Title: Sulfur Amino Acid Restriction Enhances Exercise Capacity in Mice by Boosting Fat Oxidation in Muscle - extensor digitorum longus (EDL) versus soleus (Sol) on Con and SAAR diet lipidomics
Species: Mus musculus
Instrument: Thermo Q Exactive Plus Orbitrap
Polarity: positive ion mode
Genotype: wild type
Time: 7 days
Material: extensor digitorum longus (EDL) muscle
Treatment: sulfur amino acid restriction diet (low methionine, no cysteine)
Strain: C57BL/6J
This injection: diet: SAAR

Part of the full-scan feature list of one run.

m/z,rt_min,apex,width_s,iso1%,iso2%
435.394,14.55,2.1e5,6,-,-
788.723,14.58,1.9e6,12,59,16
772.728,14.58,1.4e6,12,59,14
707.605,14.58,1.3e6,11,57,14
358.201,14.58,1.3e6,12,26,-
490.389,14.58,1.1e6,10,29,-
758.713,14.58,1.1e6,12,57,-
759.672,14.58,9.0e5,10,-,-
746.678,14.58,8.5e5,12,44,-
802.740,14.58,8.4e5,12,74,-
785.731,14.58,6.0e5,12,-,-
464.373,14.58,5.8e5,10,45,-
288.289,14.58,5.7e5,11,-,-
730.681,14.58,5.6e5,14,52,-
478.389,14.58,5.2e5,10,47,-
786.744,14.58,5.1e5,12,67,-
447.346,14.58,4.0e5,12,-,-
705.365,14.58,4.0e5,7,-,-
258.279,14.58,3.9e5,11,-,-
780.755,14.58,3.1e5,10,44,-
265.252,14.58,3.1e5,15,-,-
436.342,14.58,3.0e5,10,-,-
718.645,14.58,2.9e5,14,58,-
783.671,14.58,2.9e5,8,49,-
744.698,14.58,2.9e5,12,-,-
776.617,14.58,2.9e5,7,-,-
419.261,14.58,2.8e5,10,-,-
739.575,14.58,2.5e5,15,53,-
482.493,14.58,2.4e5,14,-,-
501.430,14.58,2.3e5,7,-,-
646.258,14.58,2.2e5,10,-,-
427.393,14.58,2.2e5,11,-,-
739.703,14.58,2.2e5,11,-,-
508.282,14.58,2.1e5,8,-,-
657.593,14.60,1.8e6,17,-,-
413.266,14.60,1.6e6,10,26,-
683.608,14.60,1.2e6,17,61,-
702.649,14.60,8.7e5,15,42,13
866.568,14.60,7.9e5,11,51,16
667.612,14.60,7.6e5,15,66,23
759.412,14.60,5.6e5,8,41,-
553.390,14.60,5.6e5,10,28,-
613.271,14.60,4.3e5,12,32,-
746.510,14.60,4.2e5,8,-,-
669.334,14.60,3.6e5,11,30,-
667.662,14.60,3.3e5,86,-,-
283.263,14.60,3.0e5,14,-,-
666.600,14.60,2.7e5,15,-,-
566.587,14.60,2.7e5,11,-,-
819.737,14.60,2.6e5,11,-,-
664.457,14.60,2.6e5,11,-,-
251.164,14.60,2.5e5,12,-,-
479.319,14.60,2.5e5,14,-,-
740.521,14.60,2.4e5,8,51,-
325.310,14.60,2.2e5,12,-,-
610.503,14.60,2.2e5,10,-,-
423.419,14.60,2.1e5,12,-,-
282.279,14.60,2.1e5,12,-,-
537.879,14.60,2.1e5,14,-,-
423.213,14.60,2.1e5,10,-,-
798.600,14.62,1.2e6,17,46,-
538.519,14.62,9.3e5,8,41,-
451.450,14.62,8.0e5,12,28,-
804.553,14.62,7.3e5,10,38,-
468.477,14.62,4.2e5,11,-,-
637.623,14.62,3.3e5,18,-,-
411.361,14.62,3.0e5,12,38,-
659.600,14.62,2.6e5,15,-,-
560.501,14.62,2.2e5,7,-,-
804.590,14.65,9.6e5,17,55,-
520.509,14.65,7.7e5,7,38,-
838.609,14.67,1.8e6,11,14,-
796.525,14.67,8.8e5,14,53,-
835.370,14.67,8.6e5,7,53,16
872.556,14.67,7.1e5,12,54,-
833.829,14.67,6.1e5,12,47,-
892.653,14.67,5.9e5,15,56,26
845.588,14.67,5.7e5,10,79,-
951.714,14.67,4.3e5,10,68,-
903.715,14.69,2.3e5,15,-,-
814.612,14.71,4.2e5,6,-,-
580.493,14.71,2.7e5,19,-,-
820.621,14.71,2.7e5,21,-,-
787.304,14.71,2.4e5,11,-,-
720.590,14.74,1.8e6,12,53,14
822.095,14.74,4.9e5,11,-,-
780.554,14.74,3.8e5,12,61,-
834.097,14.74,2.7e5,11,-,-
772.526,14.78,6.6e5,10,53,-
647.458,14.78,5.9e5,10,45,-
586.438,14.78,3.4e5,8,37,-
445.367,14.81,5.5e5,10,36,-
796.582,14.81,4.4e5,10,-,-
809.652,14.81,3.1e5,15,-,-
764.549,14.81,2.8e5,17,-,-
882.597,14.81,2.1e5,6,55,-
842.567,14.83,8.4e5,8,56,24
426.336,14.83,5.9e5,10,25,-
753.563,14.83,4.6e5,6,-,-
806.605,14.83,2.1e5,15,51,-
